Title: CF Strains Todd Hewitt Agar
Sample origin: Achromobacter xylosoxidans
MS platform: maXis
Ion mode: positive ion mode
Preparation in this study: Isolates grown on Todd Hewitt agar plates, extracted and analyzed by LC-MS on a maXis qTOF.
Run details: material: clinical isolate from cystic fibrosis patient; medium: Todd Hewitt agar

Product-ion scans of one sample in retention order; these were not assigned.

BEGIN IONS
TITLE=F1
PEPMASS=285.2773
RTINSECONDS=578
71.9874 9
77.0402 9
91.0535 9
91.1104 12
95.0088 12
106.0671 11
118.0608 13
119.0709 9
130.0696 13
132.0440 10
133.0495 12
136.0579 12
146.0583 21
147.0665 21
147.0948 13
152.0225 12
152.1058 10
160.0374 11
168.0752 13
173.0782 13
173.2116 14
174.0551 12
175.0630 100
175.0952 9
176.0647 10
186.0545 91
187.0639 8
188.0687 53
199.0612 11
200.0698 8
201.1371 12
202.0886 19
214.0858 8
221.1732 8
226.0812 8
270.1811 8
END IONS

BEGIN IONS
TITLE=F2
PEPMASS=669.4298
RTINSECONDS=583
87.0458 29
107.1119 13
108.0790 14
117.0901 28
118.0904 14
119.0884 14
132.1287 14
166.0918 15
200.1209 23
201.1234 15
203.1260 39
215.1491 13
247.8300 14
258.1726 13
261.1419 15
287.6881 17
311.1274 13
340.6732 13
412.4109 14
417.2303 18
483.3673 13
487.3133 15
496.2724 22
552.3314 20
554.3319 14
571.4617 14
573.3499 14
608.3893 18
609.2673 16
609.3984 23
610.4006 30
620.3875 14
665.4632 30
666.4604 56
667.4649 21
669.4269 100
END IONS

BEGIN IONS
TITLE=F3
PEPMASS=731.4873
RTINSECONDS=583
87.0469 4
117.0938 4
133.0925 3
184.0737 12
202.1481 3
203.1329 4
218.1419 4
231.0978 3
239.2387 4
243.1704 4
265.2473 3
282.2733 4
306.1739 8
343.2097 4
349.8782 3
417.4564 4
495.2665 5
561.3101 4
564.3461 3
591.5349 12
592.5302 7
607.3968 4
663.4536 5
672.4511 5
685.3172 4
685.4312 8
686.4395 93
686.7022 4
687.4422 100
687.5386 6
688.4448 30
689.4491 5
704.4755 3
727.4895 5
728.4724 5
731.4847 6
END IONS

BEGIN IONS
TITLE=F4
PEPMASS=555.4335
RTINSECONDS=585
65.0137 17
97.0621 14
125.0621 15
125.1132 14
162.1271 14
163.1143 17
176.1069 14
177.1108 15
180.1377 20
181.1177 15
184.8931 17
190.1259 35
193.1170 17
208.1333 39
216.1025 15
234.1090 36
235.1131 16
236.1289 100
237.1300 23
242.8510 18
252.1231 45
254.1390 82
255.1388 23
272.1487 20
298.2747 17
303.1509 26
331.2613 16
386.2249 27
413.3035 14
446.2443 17
451.2446 14
498.3546 15
499.3499 19
552.3585 15
552.6355 21
553.3284 20
END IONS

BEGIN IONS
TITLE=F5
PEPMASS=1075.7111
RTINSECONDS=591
233.1815 6
244.1602 4
248.1805 4
276.8256 4
297.9008 4
297.9694 4
301.1382 4
302.1533 4
315.2504 3
347.0985 4
388.3362 4
412.2330 3
412.3703 4
413.2659 67
413.3187 6
414.2690 23
415.2698 6
467.2195 3
515.9569 5
552.4611 3
613.6272 5
634.8646 4
636.8597 4
653.1872 4
683.0289 5
685.3273 4
685.4340 100
685.5499 5
686.1185 7
686.4396 38
686.5369 5
687.4410 15
690.1652 4
703.4557 5
740.0377 4
1075.7042 3
END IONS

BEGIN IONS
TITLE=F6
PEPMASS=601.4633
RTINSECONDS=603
82.9582 9
117.0879 9
123.1287 10
135.1389 11
156.1135 6
169.1206 5
204.1708 6
207.1070 6
237.1012 8
237.1657 6
245.1238 6
262.2316 6
290.0780 8
322.1562 7
334.2419 7
335.1402 7
358.1662 5
371.1677 7
381.2931 5
418.7280 9
447.3297 7
494.3150 5
499.3442 6
507.5782 10
520.1145 5
531.3867 7
544.3741 7
557.5090 5
567.4001 6
573.5488 6
595.9442 9
598.5677 10
598.7184 5
599.4170 7
601.4619 100
END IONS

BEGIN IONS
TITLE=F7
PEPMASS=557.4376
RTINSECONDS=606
107.9673 3
119.0926 5
161.0979 4
179.1137 3
191.8391 3
227.2005 4
229.0290 4
237.1076 4
263.2241 3
280.8386 4
307.1041 3
348.3288 3
360.0083 4
387.1732 3
394.1395 3
401.2277 3
431.2376 4
435.4272 4
446.2625 4
448.8573 3
457.2888 4
460.0962 4
491.4419 3
500.2153 3
508.2727 4
508.3444 5
515.4102 4
521.7979 4
529.7841 3
553.4235 4
554.3685 4
554.8589 5
555.3610 3
555.4613 6
555.5862 3
557.4380 100
END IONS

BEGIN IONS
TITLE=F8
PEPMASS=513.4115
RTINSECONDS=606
116.0641 5
134.0135 4
135.0049 4
146.9165 6
159.0757 4
168.9655 5
184.8876 4
214.0940 4
220.1751 3
231.9293 4
244.1630 4
251.0415 4
256.2618 5
263.1660 4
267.2093 4
274.2712 4
283.2581 13
290.1762 4
301.1379 3
343.1339 4
345.1564 3
357.9669 4
360.2988 4
381.7979 5
392.9564 4
412.2770 5
444.4082 4
447.2751 5
457.3074 4
469.3613 4
475.9305 4
510.4172 4
511.2035 3
511.3635 5
511.8240 4
513.4122 100
END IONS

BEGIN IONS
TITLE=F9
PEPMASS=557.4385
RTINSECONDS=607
87.0450 6
109.1001 10
115.0768 6
117.0901 5
118.0838 6
133.0648 4
145.1149 4
161.0198 5
185.0957 7
214.2745 5
231.0958 5
254.8133 5
266.9755 5
287.0019 4
291.1355 4
303.1525 5
311.3130 5
312.2958 4
331.2649 4
340.8894 4
401.2199 5
413.2707 4
454.4002 4
458.2774 4
482.3315 5
513.3605 4
513.5346 5
515.3241 4
516.2456 5
533.9562 5
535.1558 4
553.0543 5
554.3688 5
555.3652 8
555.3970 4
557.4363 100
END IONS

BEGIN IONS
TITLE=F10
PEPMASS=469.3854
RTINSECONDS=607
109.0649 3
133.0831 3
185.9786 2
198.9620 2
210.1190 4
212.2366 2
230.2401 2
233.0873 3
234.0017 2
237.0526 2
242.8447 2
247.1699 3
264.2379 2
295.1517 2
303.2045 3
303.9041 3
325.0063 2
357.1288 2
370.7620 2
390.2226 2
405.1277 2
424.1805 2
437.1422 2
437.7867 2
440.4319 2
448.2386 2
465.5062 3
466.0983 4
466.2400 2
466.4417 3
466.5363 2
467.2320 2
467.3685 3
469.3860 100
END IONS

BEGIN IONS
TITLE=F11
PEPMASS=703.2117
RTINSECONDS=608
115.0768 11
117.0939 10
137.1034 11
157.1161 14
173.1541 10
175.1332 16
191.7979 10
200.1180 10
223.0624 21
224.0652 14
225.0629 15
226.0604 10
267.0047 13
285.0083 9
295.1142 11
297.0834 33
299.0639 33
350.6703 11
355.0692 74
356.0679 34
357.0679 27
371.1006 100
372.0999 33
373.1013 18
429.0851 34
430.0883 15
431.0840 14
445.1204 19
446.1217 20
447.1286 18
448.1376 10
503.1154 12
519.1569 11
564.4871 10
700.4985 14
701.4932 11
END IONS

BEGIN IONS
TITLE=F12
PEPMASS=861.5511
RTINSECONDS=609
77.9835 5
107.0557 6
163.1129 8
219.1743 5
258.1625 6
274.1890 6
355.9164 6
415.1747 85
416.1808 33
417.1798 5
433.1797 7
471.2350 75
472.2413 30
473.2521 7
527.3002 100
528.3017 33
529.3030 6
563.2321 23
564.2381 8
581.2372 38
582.2417 11
583.2323 6
583.2645 9
583.3671 9
619.2910 25
620.2979 11
621.3010 6
637.2992 30
638.3044 8
675.3495 23
676.3591 14
694.3670 7
731.4177 26
732.4204 8
843.5461 7
861.5530 5
END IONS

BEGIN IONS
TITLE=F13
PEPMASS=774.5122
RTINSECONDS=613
86.0998 8
110.0720 6
117.0927 7
122.0942 7
161.1333 7
176.1359 6
193.1134 7
203.0901 8
203.1242 7
215.1426 7
233.1693 11
242.2782 6
259.1377 6
272.1946 8
278.1136 7
288.1650 7
291.2136 6
295.1184 12
296.1170 9
313.1959 12
331.2070 7
334.1712 12
347.1353 8
381.4214 8
388.7710 7
408.2252 6
413.2708 7
619.3956 7
636.4932 7
712.4753 10
714.4886 15
770.5030 6
772.0282 8
772.4963 12
772.6138 7
774.5124 100
END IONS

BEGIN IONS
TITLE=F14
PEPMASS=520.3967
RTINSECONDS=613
117.0772 9
119.0864 10
120.0883 9
131.9801 9
145.1054 14
149.0980 17
177.0923 10
186.1250 9
190.9014 16
191.1048 38
191.1542 10
199.1602 9
204.1425 11
208.1305 13
209.1204 10
214.1203 12
226.7484 12
232.1348 17
233.1450 13
234.1386 11
237.1030 10
250.1407 100
258.0699 10
278.1329 27
279.1389 10
287.1771 9
292.1203 11
292.9939 12
296.1454 17
408.2784 18
435.3652 9
457.3034 9
517.3691 10
517.4352 12
517.8323 10
520.3966 43
END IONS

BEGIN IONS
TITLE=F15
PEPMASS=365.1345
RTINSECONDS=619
86.0942 34
128.1464 44
166.1606 32
183.0728 37
183.1857 66
206.1012 18
324.3183 100
363.1759 28
363.2403 24
END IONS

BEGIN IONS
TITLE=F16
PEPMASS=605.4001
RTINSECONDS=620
121.0641 11
126.1605 15
133.0603 11
153.0912 13
162.0482 11
165.0838 11
225.0728 39
225.1170 11
227.0928 12
227.2187 12
261.1834 14
279.1922 13
326.3051 11
337.2290 12
360.1764 13
361.1789 12
371.1604 17
379.1924 19
389.2455 12
397.3233 12
428.3260 12
429.3016 11
430.2495 11
433.2587 11
490.3131 23
491.3174 19
493.2753 24
520.8270 12
527.3622 12
545.3691 20
547.3867 17
602.4388 100
602.7241 12
603.4162 21
603.4329 41
605.4021 68
END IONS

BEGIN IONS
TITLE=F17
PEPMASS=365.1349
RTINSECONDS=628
95.0825 87
114.0915 91
123.1133 42
130.0779 77
164.1221 75
209.1203 46
235.1154 75
256.1891 100
284.2871 51
303.2840 38
317.2829 61
318.2752 48
329.7216 51
349.3313 67
363.1496 48
365.1374 78
END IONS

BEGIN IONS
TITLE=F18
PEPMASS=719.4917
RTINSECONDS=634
88.9244 22
115.0702 15
117.0921 20
118.0837 19
157.1200 22
215.1364 16
218.9260 16
229.1401 15
231.1637 18
236.1685 18
244.1721 32
258.1749 15
273.1950 15
319.2154 17
324.8876 15
331.7241 17
349.2603 15
380.2454 16
381.0211 15
398.8059 15
431.7220 16
433.2599 18
444.1228 16
447.2999 16
551.4885 22
551.7079 19
577.5199 100
577.6279 15
578.5162 23
602.4838 16
663.4481 18
715.6655 18
716.4833 16
717.0342 17
717.4434 22
719.4875 57
END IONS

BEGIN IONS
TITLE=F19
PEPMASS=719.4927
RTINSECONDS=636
117.0898 20
130.1639 20
131.0727 19
133.0923 19
157.1250 57
177.1134 17
186.1223 17
200.1225 21
203.1213 16
206.1375 21
215.1484 17
222.1115 17
236.1780 17
249.0832 19
250.2045 17
264.1797 33
273.1991 18
286.8605 21
287.1737 18
302.2084 19
313.2029 24
314.2064 18
322.2277 19
438.4276 18
563.3779 22
572.9923 26
577.5217 87
578.5168 53
579.5307 16
657.4157 17
670.4775 18
705.4777 17
716.5219 21
717.4427 21
717.5372 25
719.4828 100
END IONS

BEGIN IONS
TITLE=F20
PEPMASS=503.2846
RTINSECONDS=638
123.1138 16
132.9894 11
164.1429 11
174.1133 9
179.1807 12
181.9427 10
184.8908 12
207.1047 12
209.1151 11
233.1273 9
247.2017 12
248.2060 9
283.1494 10
283.2732 9
289.2330 9
300.8007 9
328.8242 11
347.0509 13
364.9674 13
371.1593 9
371.2261 20
374.3312 13
383.3737 10
416.2271 15
421.2101 15
443.4669 9
457.2822 26
467.4007 12
485.3629 10
500.4167 12
501.2175 10
501.2798 11
501.3382 21
501.3729 18
501.4218 18
503.2782 100
END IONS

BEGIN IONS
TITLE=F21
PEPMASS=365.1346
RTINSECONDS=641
80.9464 49
109.1003 54
128.1443 68
133.9009 72
183.1869 86
184.1641 62
184.8932 78
185.0906 65
185.8893 78
189.0548 67
198.8546 57
213.2313 78
215.1106 100
235.1711 49
259.7110 54
264.2736 74
277.1697 79
331.3375 65
345.2012 75
347.6951 49
349.3206 75
363.1597 94
363.3186 65
END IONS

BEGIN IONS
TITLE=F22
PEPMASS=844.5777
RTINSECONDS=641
77.0018 9
102.1044 10
115.0736 9
117.0914 32
118.0916 10
145.0838 11
157.1002 11
157.1196 12
159.1359 15
175.1637 10
176.1312 19
186.1214 47
206.1327 20
229.1374 20
233.1756 17
234.1750 10
244.1614 19
249.1709 10
273.1859 9
275.2202 9
302.2078 9
311.2077 11
312.2115 10
329.2093 12
389.2767 9
404.0399 11
407.2927 13
426.3080 12
429.2842 10
451.0417 9
467.2921 11
559.5575 9
661.4467 11
679.4431 10
841.5916 16
844.5789 100
END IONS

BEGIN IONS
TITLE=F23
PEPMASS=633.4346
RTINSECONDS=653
89.0596 19
115.0812 13
135.0074 11
169.0304 11
176.0622 13
196.0167 13
221.1499 12
227.0840 11
235.1254 12
247.1701 15
250.1607 14
251.0356 16
266.1579 15
269.0685 11
291.2274 12
309.1459 12
311.3098 11
332.1812 11
334.9733 11
363.0592 12
399.2358 14
405.3082 14
467.2583 18
469.2053 12
521.3083 18
522.3114 13
523.3273 12
561.5208 13
568.9979 11
577.3660 20
589.8875 14
592.9933 15
631.3484 15
631.4160 17
631.5192 32
633.4347 100
END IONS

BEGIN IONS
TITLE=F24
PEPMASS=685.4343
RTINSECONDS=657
115.0746 14
135.0973 13
136.0811 13
156.1831 16
171.1041 10
175.1347 14
178.1095 11
186.1195 11
192.9448 14
226.9532 12
233.1753 13
238.1066 13
268.9963 10
273.1924 14
283.2557 12
298.9857 12
313.2063 13
371.1524 12
371.1907 12
389.2061 11
393.3231 13
447.2950 11
473.3017 11
496.2573 11
505.3489 10
513.3588 11
519.6251 11
529.1071 13
555.4630 11
576.3478 23
625.5120 11
640.5417 15
643.8162 11
683.4310 54
683.5079 11
685.4366 100
END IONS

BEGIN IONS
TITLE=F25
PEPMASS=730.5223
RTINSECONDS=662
81.0733 13
87.0449 13
113.1041 14
117.0921 13
122.0919 15
139.1476 15
150.0801 14
153.1004 15
176.1120 14
215.1249 13
221.0815 13
228.8154 16
244.1598 13
247.8202 13
248.1269 17
257.1038 29
273.2021 13
292.2285 13
314.7031 15
319.1694 13
353.1512 14
353.1910 13
354.1631 12
459.2734 13
512.6246 13
513.4846 12
605.4448 14
611.8843 14
616.3920 12
618.4023 22
619.3937 18
686.4415 26
687.4314 18
727.4646 22
728.4977 35
730.5181 100
END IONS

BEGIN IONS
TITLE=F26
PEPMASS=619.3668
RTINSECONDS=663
106.9554 11
107.9714 11
135.0025 12
176.0698 13
210.1189 15
285.1647 16
309.3236 14
313.1815 11
313.6601 14
315.0841 17
330.2451 11
333.0145 11
338.9942 15
342.1382 12
344.2041 13
371.1714 11
373.1886 11
415.2003 15
471.2882 11
480.9917 11
503.3947 11
506.1414 12
540.0689 15
545.4134 14
554.3802 12
573.3419 21
582.8315 16
594.4114 12
595.9100 14
599.4870 16
605.9581 15
615.3630 14
616.5830 18
617.3992 28
617.4769 31
619.3657 100
END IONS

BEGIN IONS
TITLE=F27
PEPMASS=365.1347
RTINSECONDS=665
130.1587 66
138.1246 38
157.9717 72
161.0170 61
183.1922 95
184.8873 54
256.7713 41
279.7498 72
293.2213 62
293.7969 57
300.7581 42
303.0966 80
307.8915 48
312.3273 100
317.2046 70
349.3115 44
363.3271 39
END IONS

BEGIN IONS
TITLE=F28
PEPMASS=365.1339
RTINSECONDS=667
90.9755 63
140.0680 59
150.1407 63
157.0983 53
162.0451 32
176.0668 58
181.9525 69
184.1742 62
184.8906 75
202.1388 80
238.2409 54
256.2616 60
283.9078 59
284.2831 49
290.9074 100
304.3227 60
305.1486 90
312.3214 53
322.0055 56
346.2755 90
349.3267 53
350.3157 38
END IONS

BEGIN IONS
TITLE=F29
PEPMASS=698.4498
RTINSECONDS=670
87.0454 55
108.0914 57
117.0924 89
130.1608 42
165.1605 44
187.0761 54
200.1266 48
203.1612 44
210.1250 61
233.1786 46
237.2242 37
247.8269 42
258.1532 45
260.1598 44
261.1702 38
266.2844 46
273.1830 38
282.2800 41
284.8140 49
359.1983 45
366.8873 38
403.2297 40
482.3872 37
487.3132 43
498.9453 39
558.6838 44
565.5746 45
566.5583 48
589.3099 45
632.5352 93
645.3674 73
646.3814 46
694.6060 62
695.4396 46
696.4539 46
698.4484 100
END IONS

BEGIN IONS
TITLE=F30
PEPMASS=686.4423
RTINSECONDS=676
87.0469 49
132.9846 48
149.0179 42
157.1261 58
165.1042 50
186.1223 59
193.0581 47
206.1413 56
211.2387 63
216.9250 51
226.9490 44
228.1906 36
236.1475 56
261.1706 42
276.1611 47
315.2327 44
319.2123 57
324.9742 45
342.0319 40
345.2416 38
447.4268 46
487.3084 50
505.4177 40
529.5876 51
545.4789 40
553.3771 50
563.4251 40
591.9041 38
605.4503 41
615.4895 42
619.3427 39
683.4312 94
683.9642 39
684.4365 81
684.6249 56
686.4359 100
END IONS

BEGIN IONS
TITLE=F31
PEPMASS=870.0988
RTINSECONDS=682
87.0428 87
145.0851 24
197.1144 24
200.1187 100
203.1277 41
204.1252 25
206.1353 24
229.1358 42
234.1706 25
236.1685 25
244.1721 24
258.1622 69
261.1729 34
270.7072 25
272.1942 25
285.2127 24
286.1804 25
316.1964 23
316.2247 23
325.1994 25
346.2280 24
371.2516 23
378.7699 22
379.1995 28
532.0371 26
557.6539 25
605.4395 26
661.9436 23
717.7689 24
829.0915 23
842.8861 27
865.7088 24
866.5630 26
867.5826 40
868.1379 22
868.5655 50
END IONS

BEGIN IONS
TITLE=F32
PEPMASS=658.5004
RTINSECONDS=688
81.0716 5
109.0484 4
118.9778 5
133.0650 4
157.1213 4
161.0553 4
173.1177 4
175.1323 4
184.9744 4
197.0857 4
260.9355 4
267.0895 4
301.2108 5
305.1151 4
314.9401 4
325.2039 5
332.2429 6
406.2212 4
431.2441 4
433.2338 4
434.2423 4
435.2537 4
489.3692 5
491.4251 4
544.3605 11
545.3643 4
546.3733 16
547.3761 7
548.3991 6
567.2164 4
568.9363 4
603.8182 4
623.2230 4
655.5369 4
656.4847 54
658.5016 100
END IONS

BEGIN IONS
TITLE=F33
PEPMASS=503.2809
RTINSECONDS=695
135.0047 10
161.0195 11
162.9931 12
176.0670 13
186.0677 12
199.0448 8
200.1288 13
246.0081 10
260.1237 12
263.1914 16
291.2266 9
301.2069 9
315.1791 13
357.1769 10
357.2896 14
359.1935 15
371.1710 17
372.2518 15
389.2408 11
390.2690 13
399.2306 9
403.2405 10
413.1245 15
456.4357 14
457.2690 33
457.3408 10
458.2638 10
458.2954 14
459.2756 15
459.3666 11
485.3434 12
487.4391 10
501.2911 10
501.3276 13
501.4204 26
503.2813 100
END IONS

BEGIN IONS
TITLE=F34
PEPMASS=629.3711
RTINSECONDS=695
115.0851 9
126.0285 7
137.1334 9
148.0340 11
158.9602 9
195.1016 8
215.1626 10
222.0400 7
233.1658 8
255.2446 9
260.1590 9
299.2362 9
345.1596 8
361.2271 7
376.2206 8
399.2386 7
409.9628 10
452.7186 8
461.4439 9
462.3326 7
473.4221 9
489.3238 7
496.9875 8
503.4655 7
505.3675 7
534.3228 7
563.3909 9
585.5168 8
603.8896 10
611.3478 7
624.3234 9
625.9835 7
626.4020 9
627.4943 8
627.5505 8
629.3719 100
END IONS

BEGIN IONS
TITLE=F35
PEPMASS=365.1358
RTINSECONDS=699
84.9654 85
97.0758 74
97.9159 57
105.0663 91
126.0153 39
140.9614 65
175.1294 67
176.0778 67
182.0013 43
183.1940 100
184.1666 83
184.8850 71
185.1390 97
195.8634 67
203.0504 97
227.9472 72
235.1342 65
247.2010 78
262.8468 43
266.2353 74
305.1216 77
323.1310 67
324.3149 61
344.2890 75
347.1648 57
348.2731 48
350.3166 54
351.1431 49
363.1874 52
END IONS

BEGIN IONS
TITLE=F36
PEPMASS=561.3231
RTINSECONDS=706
85.1029 24
107.9713 21
125.0196 18
161.0196 14
162.9955 17
170.9064 14
175.0267 14
184.8820 15
187.0317 20
197.2484 15
258.1015 14
260.1527 14
272.9655 17
277.2982 17
281.2849 18
284.2600 19
289.0866 20
299.1160 16
299.2948 14
327.3324 14
329.2413 22
411.1099 19
425.0320 20
455.1839 14
469.2058 15
485.5714 16
491.1418 17
496.3276 16
515.3146 51
515.4368 20
516.3272 18
546.4860 14
558.4477 15
559.3782 62
559.5150 70
561.3297 100
END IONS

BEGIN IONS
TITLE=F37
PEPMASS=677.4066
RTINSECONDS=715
113.0933 14
121.0987 11
123.0314 15
133.0209 15
133.0782 11
147.0752 12
161.1404 14
222.1553 16
234.1896 14
244.1593 19
254.9776 13
273.1786 15
290.2534 18
314.2442 16
372.1594 11
395.3274 11
417.1989 12
429.2796 12
433.2386 14
469.3472 14
474.3217 14
500.4409 14
530.3740 20
549.6545 14
551.5110 16
560.3275 15
575.3008 15
592.4877 12
606.0453 16
608.4088 17
616.5734 14
627.4310 19
657.6584 12
675.4711 30
675.7081 14
677.4027 100
END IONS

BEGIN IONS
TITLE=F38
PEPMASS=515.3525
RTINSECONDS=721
102.0961 12
109.0999 13
135.0050 10
158.9124 10
176.1038 9
184.8818 7
187.1457 14
236.9632 7
242.0269 8
243.1695 12
244.0507 9
258.2864 8
272.0955 10
274.1883 7
283.2687 17
284.2613 13
287.0955 8
294.9905 8
313.0191 8
371.1516 9
379.0210 12
399.7946 11
411.2668 9
413.1646 12
417.3452 7
426.7873 7
430.2358 7
445.4094 12
472.0645 8
473.2617 7
500.5255 9
512.4211 8
513.4038 19
513.5013 16
515.3550 100
END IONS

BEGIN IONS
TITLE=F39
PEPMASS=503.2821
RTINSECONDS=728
90.9720 10
131.0114 10
159.0007 10
163.0011 14
171.0601 10
172.1173 11
181.9559 11
184.8932 13
216.9192 13
226.9535 13
242.1205 12
256.2435 11
269.0782 13
272.8807 15
285.1059 13
310.0623 10
318.2862 11
319.2765 12
354.9010 13
358.1403 13
359.2049 10
371.1583 13
378.3066 12
390.1836 15
399.2358 13
401.2640 11
412.2735 11
420.8873 18
446.9646 12
447.1117 10
457.2780 14
462.3766 11
500.4204 13
501.2880 12
501.4556 16
503.2822 100
END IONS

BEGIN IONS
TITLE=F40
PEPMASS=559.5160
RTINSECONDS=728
97.0681 20
135.0034 74
148.9331 22
158.9619 27
159.1411 17
162.0229 22
176.0674 31
177.9956 20
224.2023 19
233.1816 17
243.8528 23
255.1150 28
281.1955 18
283.2694 26
306.3177 20
311.2945 27
316.9753 17
363.7867 28
365.8561 19
369.2557 18
387.3184 25
393.2249 20
422.2260 22
445.2641 17
473.2683 24
477.0093 25
513.3729 17
515.2258 37
518.3259 26
523.7711 17
525.4786 19
557.3594 17
557.4371 45
557.4871 57
557.5340 18
559.5187 100
END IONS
